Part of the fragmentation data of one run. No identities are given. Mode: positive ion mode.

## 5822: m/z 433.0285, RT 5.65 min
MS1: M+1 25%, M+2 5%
70.068 5
72.084 54
97.030 100
210.150 21
211.151 7
237.010 66
337.045 9
339.982 7
340.980 73
351.046 7

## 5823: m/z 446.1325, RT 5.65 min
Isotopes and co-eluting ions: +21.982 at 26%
97.033 7
118.090 100
237.008 3
329.049 9
340.991 3
433.025 3

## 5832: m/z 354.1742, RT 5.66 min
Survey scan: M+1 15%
56.053 6
87.049 6
97.031 6
100.078 100
110.065 11
140.072 11
158.083 13
190.107 22
262.004 9
311.040 17

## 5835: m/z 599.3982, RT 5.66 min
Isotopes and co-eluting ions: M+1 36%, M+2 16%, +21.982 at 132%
114.093 7
210.145 11
228.159 7
337.218 29
341.250 7
355.232 18
468.312 26
486.317 12
581.391 11
599.399 100

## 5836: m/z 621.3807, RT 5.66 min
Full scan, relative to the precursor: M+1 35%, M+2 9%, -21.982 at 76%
209.091 1
210.147 1
355.242 1
454.329 3
468.306 3
563.352 1
581.391 3
590.275 1
599.409 7
621.378 100

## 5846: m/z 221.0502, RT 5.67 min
43.022 6
55.056 100
59.053 32
83.048 39
98.060 12
100.077 9
100.940 9
104.969 15
121.003 39
221.053 15

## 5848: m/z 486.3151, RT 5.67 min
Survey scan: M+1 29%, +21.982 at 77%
114.093 72
210.147 78
228.161 53
242.138 31
245.187 20
337.215 86
341.240 44
355.218 100
468.306 88
486.308 92

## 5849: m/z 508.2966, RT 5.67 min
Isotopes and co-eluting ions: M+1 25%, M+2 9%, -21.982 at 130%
114.095 1
210.149 2
242.138 1
245.187 1
337.207 2
355.221 1
380.260 1
468.300 3
486.299 2
508.293 100

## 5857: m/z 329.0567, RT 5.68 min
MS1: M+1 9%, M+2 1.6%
69.035 2
97.031 100
195.000 7
237.010 6
329.054 5

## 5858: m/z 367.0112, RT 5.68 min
69.036 5
97.031 100
104.971 2
195.003 9
237.012 10
329.061 12

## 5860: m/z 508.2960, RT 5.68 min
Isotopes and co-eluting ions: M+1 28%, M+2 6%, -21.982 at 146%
311.040 1
380.252 1
430.172 1
490.198 1
506.745 1
508.293 100

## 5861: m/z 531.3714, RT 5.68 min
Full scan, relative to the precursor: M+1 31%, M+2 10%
114.095 5
210.153 5
228.165 5
242.136 5
337.215 13
355.218 17
468.306 15
486.311 49
508.290 100
513.301 8

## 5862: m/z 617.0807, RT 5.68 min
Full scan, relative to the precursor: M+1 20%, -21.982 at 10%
228.155 25
355.232 25
468.306 25
469.304 25
486.311 100
526.218 25
531.266 75
573.274 25
599.161 25
599.330 25

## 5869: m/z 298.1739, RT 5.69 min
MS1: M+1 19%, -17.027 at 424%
85.026 10
109.075 24
130.087 10
137.072 100
144.102 23
155.081 20
162.112 37
169.095 23
195.111 14
282.051 14

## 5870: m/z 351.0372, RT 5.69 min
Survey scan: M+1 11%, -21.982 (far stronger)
70.068 1
79.018 1
115.041 3
137.072 1
144.962 2
182.975 2
198.972 9
258.992 3
333.194 1
351.038 100

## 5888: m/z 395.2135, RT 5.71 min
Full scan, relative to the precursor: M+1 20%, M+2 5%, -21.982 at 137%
182.151 1
210.151 3
228.159 1
267.168 14
395.212 100

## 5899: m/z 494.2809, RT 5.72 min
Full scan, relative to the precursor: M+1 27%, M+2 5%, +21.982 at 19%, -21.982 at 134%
114.097 2
169.983 2
184.070 2
196.131 2
214.138 2
242.138 3
323.202 4
380.249 18
454.281 3
494.279 100

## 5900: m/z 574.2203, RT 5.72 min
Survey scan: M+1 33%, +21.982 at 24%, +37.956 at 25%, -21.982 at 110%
170.080 1
205.114 1
230.099 1
306.084 1
309.103 1
355.147 1
360.135 1
380.243 3
494.273 24
574.220 100

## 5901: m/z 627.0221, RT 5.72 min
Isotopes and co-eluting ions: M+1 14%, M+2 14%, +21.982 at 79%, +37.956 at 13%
129.106 6
169.985 89
218.076 6
292.995 23
295.002 28
335.993 100
461.002 11
461.180 11
574.223 91
609.240 11

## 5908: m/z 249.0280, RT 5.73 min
43.019 33
57.045 33
60.081 33
69.048 33
81.050 33
100.079 67
128.035 67
169.081 67
204.118 100
242.160 100

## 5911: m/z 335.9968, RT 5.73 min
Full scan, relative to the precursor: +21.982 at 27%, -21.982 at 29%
70.071 5
87.978 5
89.065 5
96.051 5
127.037 5
169.984 100
195.076 7
213.039 9
239.023 7
272.170 5

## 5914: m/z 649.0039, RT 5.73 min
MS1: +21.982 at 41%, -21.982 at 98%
169.990 10
201.126 10
210.149 10
316.979 100
335.995 10
337.207 15
341.242 10
468.308 15
482.991 20
486.316 15

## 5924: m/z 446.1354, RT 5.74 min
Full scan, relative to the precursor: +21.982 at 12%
90.059 8
104.111 11
114.096 11
117.057 8
118.088 100
130.095 8
146.982 19
200.097 11
329.063 11
428.151 15

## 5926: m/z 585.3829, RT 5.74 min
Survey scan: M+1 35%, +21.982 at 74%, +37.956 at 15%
114.093 9
267.112 6
337.220 6
344.257 6
355.215 9
391.102 9
450.258 9
468.305 9
567.367 12
585.378 100

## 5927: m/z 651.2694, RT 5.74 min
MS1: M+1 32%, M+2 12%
128.070 4
151.091 4
169.099 8
170.087 4
211.106 26
229.119 100
247.136 6
405.146 28
585.375 22
633.259 12

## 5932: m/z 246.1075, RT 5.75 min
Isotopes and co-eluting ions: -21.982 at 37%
70.068 100
88.040 3
98.065 3
100.076 20
101.080 9
111.044 3
118.085 3
156.135 3

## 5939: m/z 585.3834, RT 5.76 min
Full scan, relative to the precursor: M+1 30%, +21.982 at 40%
210.153 6
313.130 6
327.225 6
330.165 9
344.249 9
358.273 6
436.284 9
522.228 9
567.377 16
585.378 100

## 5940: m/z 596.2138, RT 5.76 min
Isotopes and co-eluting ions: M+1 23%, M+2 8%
169.102 1
188.097 1
310.176 1
406.120 1
468.207 1
567.367 1
579.349 1
585.232 1
585.368 2
596.209 100

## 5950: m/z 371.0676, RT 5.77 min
100.114 13
128.072 13
182.155 17
209.164 9
210.149 100
227.173 18
244.202 14
337.209 14
354.241 11
371.064 85

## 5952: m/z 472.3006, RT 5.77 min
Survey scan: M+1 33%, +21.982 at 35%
100.076 24
114.094 100
182.157 7
196.133 7
210.149 73
228.156 33
327.223 9
337.209 55
355.218 38
454.286 29

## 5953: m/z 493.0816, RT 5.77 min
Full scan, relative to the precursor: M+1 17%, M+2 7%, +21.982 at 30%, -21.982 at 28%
234.999 6
249.048 26
329.015 3
347.026 100

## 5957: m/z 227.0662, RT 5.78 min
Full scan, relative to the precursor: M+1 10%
55.056 23
68.015 4
80.051 9
83.088 14
94.029 5
100.116 100
108.048 13
136.042 40
167.120 8
179.046 22

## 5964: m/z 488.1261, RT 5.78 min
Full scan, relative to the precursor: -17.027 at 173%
113.037 3
164.996 5
179.045 3
213.019 17
227.067 100
325.040 2

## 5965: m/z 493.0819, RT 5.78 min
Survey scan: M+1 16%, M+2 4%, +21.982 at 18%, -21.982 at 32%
213.015 2
227.067 11
234.997 4
249.048 28
329.012 3
347.023 100

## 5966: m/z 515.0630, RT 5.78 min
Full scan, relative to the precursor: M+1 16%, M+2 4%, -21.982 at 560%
157.000 4
234.995 3
249.050 21
329.015 3
347.023 73
350.995 100
368.996 15

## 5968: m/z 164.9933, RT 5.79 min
43.022 13
54.013 13
57.037 61
60.083 13
61.053 13
82.999 15
85.031 100
101.006 15
107.074 30
119.069 15

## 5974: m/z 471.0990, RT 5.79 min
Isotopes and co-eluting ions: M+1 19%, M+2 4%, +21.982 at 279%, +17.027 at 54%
113.037 8
115.042 4
164.994 33
179.045 17
210.157 4
213.021 37
227.069 100
355.220 6
436.343 6
454.340 29

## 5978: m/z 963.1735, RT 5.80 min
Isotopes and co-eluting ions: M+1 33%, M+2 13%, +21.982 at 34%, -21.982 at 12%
213.017 3
347.023 36
493.080 100
639.128 11
671.046 35
817.101 27

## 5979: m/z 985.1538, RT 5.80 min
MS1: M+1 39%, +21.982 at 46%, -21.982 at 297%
347.021 21
493.076 39
515.056 12
639.124 6
661.116 6
671.057 16
693.024 65
817.101 11
839.087 100
963.330 5

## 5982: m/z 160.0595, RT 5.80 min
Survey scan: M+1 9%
41.041 5
68.052 100
114.057 21

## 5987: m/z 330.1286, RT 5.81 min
96.047 9
97.030 83
98.033 100
114.093 13
115.096 8
144.070 7
195.001 11
196.005 8
198.150 8
238.012 17

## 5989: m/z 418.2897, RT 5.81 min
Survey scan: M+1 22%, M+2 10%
114.093 100
164.996 22
179.043 21
210.151 21
227.065 34
228.161 11
242.142 29
337.209 10
355.223 23
373.228 49

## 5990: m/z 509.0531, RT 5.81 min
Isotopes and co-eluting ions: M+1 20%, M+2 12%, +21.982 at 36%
104.053 13
114.093 26
202.064 39
337.204 39
362.988 100
363.202 26
373.225 39
380.188 26
468.138 26
491.200 26

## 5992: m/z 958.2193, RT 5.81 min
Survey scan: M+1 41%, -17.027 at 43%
223.112 10
227.067 10
325.040 42
384.149 14
385.153 10
471.098 14
628.237 54
628.349 10
649.078 100
923.336 10

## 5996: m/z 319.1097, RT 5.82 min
60.048 13
84.084 27
86.063 13
92.070 13
126.058 13
129.106 27
138.059 13
175.118 13
199.136 13
319.114 100

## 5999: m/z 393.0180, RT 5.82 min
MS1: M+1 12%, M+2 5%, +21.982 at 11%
97.031 100
194.999 6
237.009 24
295.055 3
393.014 26

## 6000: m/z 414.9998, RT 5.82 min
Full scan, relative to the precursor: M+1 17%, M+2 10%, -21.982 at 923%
70.068 10
97.030 100
137.020 19
195.001 14
237.005 85
258.999 19
393.011 32
393.242 24
396.985 30
415.000 14

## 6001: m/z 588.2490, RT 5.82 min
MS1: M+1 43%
86.100 7
97.031 7
200.047 7
204.088 7
253.116 14
378.128 14
526.288 14
556.206 14
570.242 35
588.241 100

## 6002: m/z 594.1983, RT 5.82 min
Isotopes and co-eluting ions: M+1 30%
130.101 1
163.065 1
343.155 3
344.153 4
362.167 3
448.140 4
462.167 3
550.247 3
588.245 4
594.193 100

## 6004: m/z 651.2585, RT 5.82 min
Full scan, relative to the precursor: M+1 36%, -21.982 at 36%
152.068 8
167.082 8
211.110 39
229.119 87
241.120 11
405.149 24
455.173 15
570.236 19
588.241 100
633.252 15

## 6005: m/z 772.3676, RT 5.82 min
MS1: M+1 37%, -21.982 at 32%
211.116 2
221.093 1
229.119 1
295.103 1
405.155 1
412.217 1
434.212 2
588.265 2
651.261 15
772.361 100

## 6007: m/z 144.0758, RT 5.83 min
43.021 3
56.057 3
57.049 5
58.070 6
67.058 5
84.061 100
85.068 5
102.057 3
126.039 3

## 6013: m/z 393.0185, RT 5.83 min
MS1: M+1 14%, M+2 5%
97.030 100
164.987 2
195.001 8
219.002 2
237.009 24
393.014 29

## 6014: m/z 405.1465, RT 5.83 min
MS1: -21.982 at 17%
72.084 7
86.101 3
97.032 28
114.091 3
226.071 3
237.007 8
387.133 10
393.016 30
393.239 17
405.143 100

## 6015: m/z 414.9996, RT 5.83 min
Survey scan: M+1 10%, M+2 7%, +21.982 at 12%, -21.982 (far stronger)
70.067 8
97.028 65
126.095 8
127.039 8
137.025 8
157.046 8
237.011 100
258.990 12
396.985 15
405.141 49

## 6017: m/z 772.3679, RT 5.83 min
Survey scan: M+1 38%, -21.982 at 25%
196.133 1
210.151 1
213.161 1
214.151 1
323.196 2
329.069 1
337.214 1
412.223 1
458.242 2
772.365 100

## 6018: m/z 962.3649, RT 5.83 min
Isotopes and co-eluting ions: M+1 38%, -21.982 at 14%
180.811 1
772.357 20
772.842 1
841.952 1
892.374 1
902.072 1
944.292 1
944.404 1
959.427 1
962.363 100

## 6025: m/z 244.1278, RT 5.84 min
70.068 100
83.001 8
84.047 12
100.113 40
101.009 18
110.058 5
111.045 5
116.075 6
118.087 5
130.054 5

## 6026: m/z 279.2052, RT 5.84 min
57.071 11
84.083 3
98.977 9
121.028 2
149.025 100
150.130 4
201.046 10

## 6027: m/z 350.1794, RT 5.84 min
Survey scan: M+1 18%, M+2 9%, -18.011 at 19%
45.036 6
58.070 6
87.046 9
89.061 9
98.979 12
144.102 15
149.022 44
236.147 100
332.168 41
350.177 73

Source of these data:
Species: Haliotis discus hannai
Mass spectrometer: ABI Sciex 5600 TripleTOF
Acclimation: 30 °C for 62 days
Method: positive ion mode, HILIC
Treatment: 31 °C acute heat for 3 hours
Material: hepatopancreas
Sample: heat exposure: group H exposure to 31°C for 3hours; chromatography: HILIC; Acquity UPLC BEH Amide (100 x 2.1mm, 1.7µm)
Title: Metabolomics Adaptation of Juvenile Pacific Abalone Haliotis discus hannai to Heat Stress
